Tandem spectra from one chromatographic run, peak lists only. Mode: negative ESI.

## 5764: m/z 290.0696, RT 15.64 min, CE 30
+++, > 50 %: 145.029; 144.031; 131.012; 130.015
++, 15–50 %: 246.063; 186.997
+, ≤ 15 %: 244.029; 247.058; 243.031; 159.045

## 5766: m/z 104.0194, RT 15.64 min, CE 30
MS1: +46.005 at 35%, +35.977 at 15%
+++, > 50 %: 70.944; 72.992; 83.885

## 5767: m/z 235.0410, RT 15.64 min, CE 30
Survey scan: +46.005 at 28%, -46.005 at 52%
+++, > 50 %: 103.000
++, 15–50 %: 218.031; 217.033; 189.036; 214.993; 188.040; 102.004; 89.004
+, ≤ 15 %: 194.986; 131.012

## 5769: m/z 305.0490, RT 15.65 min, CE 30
+++, > 50 %: 234.184; 174.024
++, 15–50 %: 287.039; 288.034; 175.019; 173.027; 130.015
+, ≤ 15 %: 131.012; 262.039; 261.044

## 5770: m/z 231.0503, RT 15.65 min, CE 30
+++, > 50 %: 231.052
+, ≤ 15 %: 87.005; 86.008; 210.999; 101.021; 190.992; 115.919; 100.025; 102.004; 214.035

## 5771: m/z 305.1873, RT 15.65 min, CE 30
+++, > 50 %: 234.188; 174.024
++, 15–50 %: 287.039; 288.033; 175.019; 173.027
+, ≤ 15 %: 130.016; 262.038; 131.012; 244.028

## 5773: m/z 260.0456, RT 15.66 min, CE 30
+++, > 50 %: 130.017; 129.020
++, 15–50 %: 131.012; 217.033
+, ≤ 15 %: 243.031; 218.031; 216.039; 260.047; 242.035; 128.023

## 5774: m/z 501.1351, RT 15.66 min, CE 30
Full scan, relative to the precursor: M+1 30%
+++, > 50 %: 501.140
+, ≤ 15 %: 440.986; 296.996; 420.990

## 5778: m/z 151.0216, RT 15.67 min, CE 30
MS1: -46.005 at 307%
+++, > 50 %: 131.013; 105.016
++, 15–50 %: 130.015
+, ≤ 15 %: 104.020; 151.019

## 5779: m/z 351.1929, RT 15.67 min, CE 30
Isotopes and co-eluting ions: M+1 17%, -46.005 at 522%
+++, > 50 %: 219.026; 234.185; 246.999
++, 15–50 %: 226.995; 333.037; 315.027; 96.958; 290.987; 330.994; 310.993

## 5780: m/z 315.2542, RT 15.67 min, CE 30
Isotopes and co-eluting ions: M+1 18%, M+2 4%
+++, > 50 %: 315.255
+, ≤ 15 %: 297.244; 313.242; 59.012; 294.982; 274.997; 191.012; 211.017; 266.984; 112.985

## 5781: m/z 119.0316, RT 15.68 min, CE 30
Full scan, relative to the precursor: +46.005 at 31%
+++, > 50 %: 76.013; 69.634; 72.948; 111.127; 54.691; 93.805

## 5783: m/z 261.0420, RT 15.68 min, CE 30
+++, > 50 %: 130.017; 131.012
++, 15–50 %: 218.031; 129.020; 217.036
+, ≤ 15 %: 243.031; 261.043; 244.029; 219.027

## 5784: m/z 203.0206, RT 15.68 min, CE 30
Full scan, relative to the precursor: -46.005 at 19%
+++, > 50 %: 158.011
++, 15–50 %: 157.015; 130.017
+, ≤ 15 %: 129.020

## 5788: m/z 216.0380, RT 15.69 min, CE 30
+++, > 50 %: 216.039
+, ≤ 15 %: 171.030; 86.009; 199.022; 87.005; 143.035; 85.013; 198.027; 197.003; 170.033

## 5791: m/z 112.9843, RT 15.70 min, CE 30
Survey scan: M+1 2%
+++, > 50 %: 68.994
+, ≤ 15 %: 71.432; 112.984

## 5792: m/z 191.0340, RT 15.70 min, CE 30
+++, > 50 %: 102.947
++, 15–50 %: 146.937; 58.993
+, ≤ 15 %: 130.017; 103.919; 170.986; 87.924

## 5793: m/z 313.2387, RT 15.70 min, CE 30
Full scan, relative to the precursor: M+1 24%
+++, > 50 %: 59.013; 313.236
++, 15–50 %: 91.021
+, ≤ 15 %: 252.990; 292.984; 295.227; 209.002

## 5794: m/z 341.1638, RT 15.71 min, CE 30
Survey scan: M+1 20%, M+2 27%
+++, > 50 %: 234.188
++, 15–50 %: 236.997; 216.990; 305.187; 254.987
+, ≤ 15 %: 260.166; 300.988; 256.999; 235.187; 280.984

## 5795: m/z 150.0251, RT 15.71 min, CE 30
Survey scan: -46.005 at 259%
+++, > 50 %: 131.012; 105.016; 130.015
++, 15–50 %: 104.020
+, ≤ 15 %: 78.985

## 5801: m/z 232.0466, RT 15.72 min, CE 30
+++, > 50 %: 232.047
+, ≤ 15 %: 87.005; 102.004; 101.021; 86.009; 115.919; 187.043; 103.000; 99.924; 100.025

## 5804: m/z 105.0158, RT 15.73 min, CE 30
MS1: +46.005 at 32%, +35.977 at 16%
+++, > 50 %: 71.436
++, 15–50 %: 80.319; 50.737

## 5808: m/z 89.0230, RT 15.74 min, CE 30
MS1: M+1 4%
+++, > 50 %: 89.023
++, 15–50 %: 71.512
+, ≤ 15 %: 51.125; 69.714; 75.200

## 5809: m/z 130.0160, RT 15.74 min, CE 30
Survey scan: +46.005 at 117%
+++, > 50 %: 86.687; 103.322; 57.542; 58.776; 119.429; 53.348; 97.245

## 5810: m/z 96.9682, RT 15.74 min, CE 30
+++, > 50 %: 78.957
+, ≤ 15 %: 79.956

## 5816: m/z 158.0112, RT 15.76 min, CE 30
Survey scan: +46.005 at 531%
+++, > 50 %: 130.017; 131.012
++, 15–50 %: 158.011
+, ≤ 15 %: 114.988; 102.987; 129.020

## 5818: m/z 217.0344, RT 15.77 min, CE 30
+++, > 50 %: 217.033
++, 15–50 %: 172.027
+, ≤ 15 %: 87.005; 86.008; 144.032; 171.031; 200.020; 143.035; 199.025

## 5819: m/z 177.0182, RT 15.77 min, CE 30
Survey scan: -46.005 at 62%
+++, > 50 %: 132.012; 177.017; 113.001; 131.013; 92.995
++, 15–50 %: 145.028; 130.017; 146.011
+, ≤ 15 %: 147.008; 102.004

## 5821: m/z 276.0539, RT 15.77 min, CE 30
+++, > 50 %: 131.012; 130.017; 145.028
++, 15–50 %: 144.031; 232.047; 233.043
+, ≤ 15 %: 276.054; 258.046; 234.188; 129.020

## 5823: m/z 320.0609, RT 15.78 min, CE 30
+++, > 50 %: 175.019; 302.050; 174.022
++, 15–50 %: 189.036; 188.039; 131.012; 303.049; 288.034; 301.052; 130.017

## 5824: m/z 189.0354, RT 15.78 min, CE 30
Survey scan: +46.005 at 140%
+++, > 50 %: 58.993; 100.953
++, 15–50 %: 57.997; 101.951; 144.942; 104.020
+, ≤ 15 %: 125.000; 128.995; 145.941; 72.945

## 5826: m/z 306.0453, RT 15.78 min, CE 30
+++, > 50 %: 175.019; 174.024; 288.034
++, 15–50 %: 234.188; 131.012; 287.039; 289.033; 130.017
+, ≤ 15 %: 173.027; 262.039

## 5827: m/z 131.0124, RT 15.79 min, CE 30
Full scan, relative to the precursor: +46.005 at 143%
+++, > 50 %: 131.012; 115.919; 76.268
++, 15–50 %: 59.549; 116.693

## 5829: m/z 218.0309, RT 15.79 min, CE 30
+++, > 50 %: 218.031
+, ≤ 15 %: 173.022; 172.028; 87.005; 145.028; 144.031; 86.009; 200.019; 201.016; 171.030

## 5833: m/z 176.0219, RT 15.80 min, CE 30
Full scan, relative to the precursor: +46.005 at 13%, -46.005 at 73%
+++, > 50 %: 146.959
++, 15–50 %: 176.021; 131.013; 113.001; 92.994; 130.017
+, ≤ 15 %: 118.965; 160.976; 154.992; 146.011

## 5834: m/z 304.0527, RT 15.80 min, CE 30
+++, > 50 %: 174.024; 173.027; 287.039; 286.041
++, 15–50 %: 234.188; 175.020; 130.017; 261.044; 145.028; 131.012

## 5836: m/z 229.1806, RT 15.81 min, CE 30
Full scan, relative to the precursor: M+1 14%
+++, > 50 %: 59.012
++, 15–50 %: 229.180
+, ≤ 15 %: 208.985; 142.991

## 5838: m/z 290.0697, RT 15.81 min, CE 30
+++, > 50 %: 145.028; 144.031; 131.012
++, 15–50 %: 130.016; 246.063; 186.999
+, ≤ 15 %: 244.029; 247.058; 141.128; 258.045

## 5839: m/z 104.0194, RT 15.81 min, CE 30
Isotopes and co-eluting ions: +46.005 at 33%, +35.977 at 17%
+++, > 50 %: 72.522; 102.508; 90.678

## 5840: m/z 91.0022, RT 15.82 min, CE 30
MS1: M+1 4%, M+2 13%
+++, > 50 %: 71.674
++, 15–50 %: 69.056; 78.417

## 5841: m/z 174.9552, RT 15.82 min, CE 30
+++, > 50 %: 146.961
+, ≤ 15 %: 174.955; 118.965; 160.976; 154.992

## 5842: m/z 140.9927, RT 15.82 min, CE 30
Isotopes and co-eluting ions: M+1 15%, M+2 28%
+++, > 50 %: 120.303

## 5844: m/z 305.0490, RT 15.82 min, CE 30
+++, > 50 %: 174.024; 287.039; 175.019
++, 15–50 %: 288.033; 173.027; 234.187; 130.017
+, ≤ 15 %: 261.040; 286.041; 131.012

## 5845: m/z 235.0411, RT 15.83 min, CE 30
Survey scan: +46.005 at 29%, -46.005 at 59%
+++, > 50 %: 103.000
++, 15–50 %: 218.031; 217.033; 189.036; 188.040; 214.995; 89.003; 102.004
+, ≤ 15 %: 235.044; 159.008

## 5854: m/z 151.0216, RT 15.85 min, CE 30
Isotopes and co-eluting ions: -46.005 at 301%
+++, > 50 %: 105.016; 131.012
++, 15–50 %: 130.015; 104.020

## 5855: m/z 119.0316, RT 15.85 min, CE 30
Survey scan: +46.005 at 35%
+++, > 50 %: 70.941
++, 15–50 %: 97.214; 89.017; 57.850

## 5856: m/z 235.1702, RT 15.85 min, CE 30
+++, > 50 %: 235.170
++, 15–50 %: 103.000
+, ≤ 15 %: 218.031; 233.155; 189.036; 217.033; 214.995; 89.004; 174.024; 194.986

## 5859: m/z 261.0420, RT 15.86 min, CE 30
+++, > 50 %: 130.017; 131.012
++, 15–50 %: 129.020; 218.031; 217.033
+, ≤ 15 %: 243.031; 261.044; 244.026

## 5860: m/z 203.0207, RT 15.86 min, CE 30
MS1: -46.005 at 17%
+++, > 50 %: 158.011
++, 15–50 %: 157.015; 130.015
+, ≤ 15 %: 129.020

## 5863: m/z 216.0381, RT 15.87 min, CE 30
+++, > 50 %: 216.039
+, ≤ 15 %: 171.031; 86.008; 87.005; 199.022; 143.035; 85.013; 197.003; 198.027; 152.996

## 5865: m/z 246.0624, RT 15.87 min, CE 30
+++, > 50 %: 246.063
++, 15–50 %: 201.021; 173.027; 218.030
+, ≤ 15 %: 217.034; 219.027; 204.988; 180.990; 200.025; 226.992

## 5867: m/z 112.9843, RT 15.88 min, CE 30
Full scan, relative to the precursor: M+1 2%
+++, > 50 %: 68.994
+, ≤ 15 %: 71.435; 112.985

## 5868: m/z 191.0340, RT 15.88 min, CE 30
+++, > 50 %: 102.947
++, 15–50 %: 146.937; 58.993
+, ≤ 15 %: 130.017; 87.924; 170.985; 103.919

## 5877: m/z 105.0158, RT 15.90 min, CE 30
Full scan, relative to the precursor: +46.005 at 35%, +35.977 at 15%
+++, > 50 %: 71.432; 50.746; 93.495; 63.591; 94.400

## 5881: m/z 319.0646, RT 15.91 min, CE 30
+++, > 50 %: 174.024; 302.050; 301.051; 188.040; 173.027
++, 15–50 %: 175.019; 189.036; 278.989; 130.017; 287.040

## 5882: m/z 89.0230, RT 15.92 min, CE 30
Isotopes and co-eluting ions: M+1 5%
+++, > 50 %: 89.023
+, ≤ 15 %: 72.943; 53.629; 52.702; 69.596; 52.402

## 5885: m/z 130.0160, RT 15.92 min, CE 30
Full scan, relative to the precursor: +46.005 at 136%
+++, > 50 %: 65.995; 69.932

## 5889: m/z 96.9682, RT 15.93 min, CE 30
+++, > 50 %: 78.957
+, ≤ 15 %: 79.956

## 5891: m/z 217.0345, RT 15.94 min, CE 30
+++, > 50 %: 217.033
+, ≤ 15 %: 172.027; 144.032; 87.005; 86.009; 171.030; 200.020; 199.022; 143.035; 85.013

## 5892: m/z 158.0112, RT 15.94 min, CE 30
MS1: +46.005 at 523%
+++, > 50 %: 131.012; 130.015
++, 15–50 %: 158.011
+, ≤ 15 %: 129.020; 114.987; 102.987

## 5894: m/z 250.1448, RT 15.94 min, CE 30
+++, > 50 %: 250.144
+, ≤ 15 %: 232.047; 203.014; 175.019; 219.027; 218.030; 233.043; 210.999; 103.000; 230.988

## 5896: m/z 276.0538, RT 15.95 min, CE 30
+++, > 50 %: 131.012; 130.017
++, 15–50 %: 145.028; 144.031; 232.047; 233.043
+, ≤ 15 %: 258.045; 276.055; 129.020; 231.051

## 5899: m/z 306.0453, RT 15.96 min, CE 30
+++, > 50 %: 175.019; 174.024; 288.034
++, 15–50 %: 287.039; 131.012; 289.033; 262.039; 130.015; 234.188
+, ≤ 15 %: 173.027

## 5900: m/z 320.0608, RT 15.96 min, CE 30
+++, > 50 %: 175.019; 302.050; 174.022; 188.039
++, 15–50 %: 189.036; 288.034; 130.015; 301.052; 287.040; 214.994

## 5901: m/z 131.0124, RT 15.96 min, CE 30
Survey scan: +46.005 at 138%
+++, > 50 %: 71.828

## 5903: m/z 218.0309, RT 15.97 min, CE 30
+++, > 50 %: 218.031
+, ≤ 15 %: 173.022; 172.027; 87.005; 145.029; 144.031; 86.009; 200.019; 171.030; 201.016

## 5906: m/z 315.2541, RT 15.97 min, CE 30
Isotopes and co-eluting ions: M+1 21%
+++, > 50 %: 315.255
+, ≤ 15 %: 297.244; 59.012; 313.236; 234.982; 266.988; 254.986; 294.977; 269.211; 143.033

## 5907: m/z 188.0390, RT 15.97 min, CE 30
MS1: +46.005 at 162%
+++, > 50 %: 100.952; 57.997; 58.993
++, 15–50 %: 169.008; 166.992; 144.942; 99.924; 115.919; 107.992

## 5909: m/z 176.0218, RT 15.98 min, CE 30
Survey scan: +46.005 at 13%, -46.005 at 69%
+++, > 50 %: 146.959
++, 15–50 %: 176.021; 113.001; 92.995; 130.017; 131.014
+, ≤ 15 %: 118.965; 160.976; 147.963; 146.011

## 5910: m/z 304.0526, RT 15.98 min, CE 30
+++, > 50 %: 174.022; 173.027; 287.040; 286.042
++, 15–50 %: 130.015; 175.019; 234.184; 145.028; 172.030; 261.044

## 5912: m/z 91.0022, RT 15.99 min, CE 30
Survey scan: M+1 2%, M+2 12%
+++, > 50 %: 72.100; 65.248; 56.956; 79.840

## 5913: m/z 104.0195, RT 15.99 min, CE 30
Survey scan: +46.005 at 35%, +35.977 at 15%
+++, > 50 %: 81.066; 95.878; 104.020; 58.973; 99.850; 53.073; 82.955; 75.973; 71.095; 62.088

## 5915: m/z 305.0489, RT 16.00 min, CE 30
+++, > 50 %: 174.024; 287.039
++, 15–50 %: 288.034; 175.019; 173.027; 262.038; 234.184; 130.017
+, ≤ 15 %: 131.012; 261.043

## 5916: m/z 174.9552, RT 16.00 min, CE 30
+++, > 50 %: 146.959
+, ≤ 15 %: 174.956; 160.976; 118.965; 154.992

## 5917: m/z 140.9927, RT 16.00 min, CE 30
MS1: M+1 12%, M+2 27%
+++, > 50 %: 70.634
++, 15–50 %: 96.035

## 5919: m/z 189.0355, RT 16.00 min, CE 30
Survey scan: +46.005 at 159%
+++, > 50 %: 58.993
++, 15–50 %: 100.952; 57.997; 101.950
+, ≤ 15 %: 144.942; 145.941; 169.008; 144.031; 125.002; 72.946

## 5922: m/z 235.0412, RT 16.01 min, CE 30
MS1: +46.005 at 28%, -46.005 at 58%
+++, > 50 %: 103.000
++, 15–50 %: 218.031; 189.036; 217.033; 89.004; 102.004; 188.039; 235.042
+, ≤ 15 %: 214.995; 194.986

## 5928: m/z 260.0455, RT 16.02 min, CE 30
+++, > 50 %: 130.015; 129.020
++, 15–50 %: 131.012; 217.033
+, ≤ 15 %: 243.031; 216.038; 218.031; 260.046; 242.035; 128.024

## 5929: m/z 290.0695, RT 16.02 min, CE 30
+++, > 50 %: 145.029; 144.031; 131.012; 130.015
++, 15–50 %: 141.127; 121.028; 246.063; 186.997
+, ≤ 15 %: 139.111; 244.029

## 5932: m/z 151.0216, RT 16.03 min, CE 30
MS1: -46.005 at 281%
+++, > 50 %: 105.016; 131.012
++, 15–50 %: 130.015
+, ≤ 15 %: 89.003; 104.020; 102.999; 60.923

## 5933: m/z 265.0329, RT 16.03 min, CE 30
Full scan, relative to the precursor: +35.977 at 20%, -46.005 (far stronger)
+++, > 50 %: 131.012; 219.027; 103.000; 133.016
++, 15–50 %: 175.019; 247.025; 218.034; 244.983; 246.027; 130.017

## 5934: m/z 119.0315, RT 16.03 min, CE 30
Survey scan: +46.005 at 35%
+++, > 50 %: 74.189; 51.622; 84.595

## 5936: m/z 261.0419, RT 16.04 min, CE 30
+++, > 50 %: 130.017; 131.012
++, 15–50 %: 218.031; 129.020; 217.036
+, ≤ 15 %: 261.043; 243.031; 244.029

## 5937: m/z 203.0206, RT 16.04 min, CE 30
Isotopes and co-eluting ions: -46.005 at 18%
+++, > 50 %: 158.011
++, 15–50 %: 157.015; 130.017
+, ≤ 15 %: 129.020

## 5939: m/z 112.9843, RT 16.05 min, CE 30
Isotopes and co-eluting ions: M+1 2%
+++, > 50 %: 68.994
+, ≤ 15 %: 71.129

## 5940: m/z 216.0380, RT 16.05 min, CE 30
+++, > 50 %: 216.039
++, 15–50 %: 171.030
+, ≤ 15 %: 86.008; 87.005; 199.023; 143.035; 85.013; 133.009; 198.027; 131.012

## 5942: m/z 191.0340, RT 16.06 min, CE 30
+++, > 50 %: 102.947
++, 15–50 %: 146.937; 58.993
+, ≤ 15 %: 130.015; 87.924; 170.986; 103.919

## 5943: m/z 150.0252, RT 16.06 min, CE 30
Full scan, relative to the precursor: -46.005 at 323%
+++, > 50 %: 131.012; 105.016; 130.015
++, 15–50 %: 104.020
+, ≤ 15 %: 129.020; 86.966; 51.997

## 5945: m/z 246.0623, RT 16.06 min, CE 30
+++, > 50 %: 246.063
++, 15–50 %: 201.022; 173.027; 218.031
+, ≤ 15 %: 217.033; 204.988; 219.027; 200.025; 180.990; 101.021

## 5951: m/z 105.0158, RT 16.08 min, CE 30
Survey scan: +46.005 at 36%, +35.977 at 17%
+++, > 50 %: 71.960; 100.001; 58.823; 89.402; 73.394

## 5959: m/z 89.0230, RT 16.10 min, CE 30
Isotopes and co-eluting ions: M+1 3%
+++, > 50 %: 89.023
+, ≤ 15 %: 78.425; 85.188; 72.944

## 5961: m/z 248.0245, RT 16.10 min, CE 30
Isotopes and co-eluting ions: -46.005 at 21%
+++, > 50 %: 202.020; 174.024; 203.015; 175.019
++, 15–50 %: 218.031; 219.026; 201.021; 173.027; 103.000; 220.029

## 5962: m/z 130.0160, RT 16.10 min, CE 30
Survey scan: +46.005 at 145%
+++, > 50 %: 69.895
++, 15–50 %: 64.728; 74.173; 69.366
+, ≤ 15 %: 101.883

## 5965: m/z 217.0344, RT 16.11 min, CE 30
+++, > 50 %: 217.036
++, 15–50 %: 172.027
+, ≤ 15 %: 86.008; 171.030; 87.005; 144.031; 200.019; 199.023; 143.035; 176.997

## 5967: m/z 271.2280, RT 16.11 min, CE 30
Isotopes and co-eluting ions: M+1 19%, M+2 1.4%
+++, > 50 %: 271.229
+, ≤ 15 %: 227.203; 253.215; 210.999; 83.049; 59.012; 250.994; 231.008; 204.988; 182.986

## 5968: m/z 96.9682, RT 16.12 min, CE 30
+++, > 50 %: 78.957

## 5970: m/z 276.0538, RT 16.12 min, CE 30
+++, > 50 %: 131.012; 130.017
++, 15–50 %: 145.028; 144.031; 232.047; 233.043
+, ≤ 15 %: 276.055; 258.042; 129.020; 231.052

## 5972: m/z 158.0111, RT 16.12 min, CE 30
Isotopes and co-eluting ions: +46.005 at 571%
+++, > 50 %: 131.012; 130.017
++, 15–50 %: 158.011
+, ≤ 15 %: 129.019; 114.987; 102.988

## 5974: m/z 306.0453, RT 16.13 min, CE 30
+++, > 50 %: 175.019; 174.024; 288.033
++, 15–50 %: 287.040; 289.032; 131.012; 262.038
+, ≤ 15 %: 244.030; 130.016; 263.034

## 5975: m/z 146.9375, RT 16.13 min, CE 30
+++, > 50 %: 102.947; 87.924
++, 15–50 %: 126.246

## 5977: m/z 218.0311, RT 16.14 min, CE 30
+++, > 50 %: 218.031
+, ≤ 15 %: 172.027; 173.022; 87.005; 145.029; 144.031; 86.008; 200.020; 201.016; 171.030

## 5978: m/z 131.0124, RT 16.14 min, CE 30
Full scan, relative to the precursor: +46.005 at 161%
+++, > 50 %: 70.355; 131.012
++, 15–50 %: 96.404

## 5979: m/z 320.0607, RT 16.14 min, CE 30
+++, > 50 %: 175.019; 174.024; 302.049; 189.036
++, 15–50 %: 131.012; 188.040; 288.034; 301.052; 303.049; 289.033

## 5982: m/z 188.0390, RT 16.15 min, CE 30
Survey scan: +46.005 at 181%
+++, > 50 %: 100.952
++, 15–50 %: 57.997; 58.993; 141.867; 99.924; 166.992
+, ≤ 15 %: 125.153; 55.036

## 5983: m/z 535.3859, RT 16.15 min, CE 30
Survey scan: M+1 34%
+++, > 50 %: 489.380
++, 15–50 %: 94.979; 443.748; 414.991; 390.973; 187.043; 111.879; 126.084; 107.040

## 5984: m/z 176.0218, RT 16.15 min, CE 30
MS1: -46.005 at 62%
+++, > 50 %: 146.959
++, 15–50 %: 113.001; 176.021; 92.995; 130.015; 131.013
+, ≤ 15 %: 118.965; 160.976; 146.011; 147.963

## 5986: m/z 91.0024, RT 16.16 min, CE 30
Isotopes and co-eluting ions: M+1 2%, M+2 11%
+++, > 50 %: 70.445
++, 15–50 %: 69.979; 77.369

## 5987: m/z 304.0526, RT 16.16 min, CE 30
+++, > 50 %: 174.024; 173.027; 287.039
++, 15–50 %: 286.041; 175.019; 130.016; 145.028; 234.184
+, ≤ 15 %: 243.031; 261.040

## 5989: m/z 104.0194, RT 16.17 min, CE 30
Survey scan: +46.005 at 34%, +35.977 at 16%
+++, > 50 %: 70.438
++, 15–50 %: 97.724; 70.804; 63.726; 65.644

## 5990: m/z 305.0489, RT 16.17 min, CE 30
+++, > 50 %: 174.024; 287.039
++, 15–50 %: 175.019; 288.034; 173.027; 262.039; 234.188; 131.012; 261.042
+, ≤ 15 %: 130.017

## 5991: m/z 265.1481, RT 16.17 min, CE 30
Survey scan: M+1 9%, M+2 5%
+++, > 50 %: 265.148
++, 15–50 %: 96.958
+, ≤ 15 %: 219.027; 131.012; 103.000; 247.022; 175.020; 133.016; 112.983; 244.983

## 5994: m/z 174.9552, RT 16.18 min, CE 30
+++, > 50 %: 146.961
+, ≤ 15 %: 174.955; 160.976; 118.965; 154.992; 129.020

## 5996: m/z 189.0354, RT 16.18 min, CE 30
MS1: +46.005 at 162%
+++, > 50 %: 58.993; 100.952
++, 15–50 %: 57.997; 101.950; 144.942
+, ≤ 15 %: 145.941; 169.008; 143.863; 104.020; 120.989

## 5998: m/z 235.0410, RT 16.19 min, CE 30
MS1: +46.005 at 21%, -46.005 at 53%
+++, > 50 %: 103.000; 218.032
++, 15–50 %: 189.036; 217.033; 89.003; 235.044; 102.004; 214.995; 188.039; 131.012

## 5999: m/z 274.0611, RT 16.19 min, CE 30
+++, > 50 %: 130.017; 129.020
++, 15–50 %: 144.031; 131.012; 231.051; 143.035; 145.028
+, ≤ 15 %: 96.958; 257.045; 230.055

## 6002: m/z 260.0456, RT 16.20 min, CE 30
+++, > 50 %: 130.017; 129.020
++, 15–50 %: 217.036; 131.012
+, ≤ 15 %: 243.031; 218.031; 216.038; 260.046; 242.035; 128.024

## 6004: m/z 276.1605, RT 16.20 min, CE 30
+++, > 50 %: 131.012; 276.159; 130.017
++, 15–50 %: 145.028; 144.031; 232.047; 233.043
+, ≤ 15 %: 258.042; 234.188; 244.026

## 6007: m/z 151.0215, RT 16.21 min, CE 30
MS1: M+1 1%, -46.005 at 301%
+++, > 50 %: 131.012; 105.016
++, 15–50 %: 130.017; 104.020
+, ≤ 15 %: 151.019; 78.985; 100.097; 72.032; 133.158; 54.933

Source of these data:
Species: Homo sapiens
Instrument: Agilent 6545 QTOF
Genotype: KDM2B knockdown (shKDM2B)
Material: breast cancer cells
Extract: 80% methanol
Strain: MDA-MB-231
Run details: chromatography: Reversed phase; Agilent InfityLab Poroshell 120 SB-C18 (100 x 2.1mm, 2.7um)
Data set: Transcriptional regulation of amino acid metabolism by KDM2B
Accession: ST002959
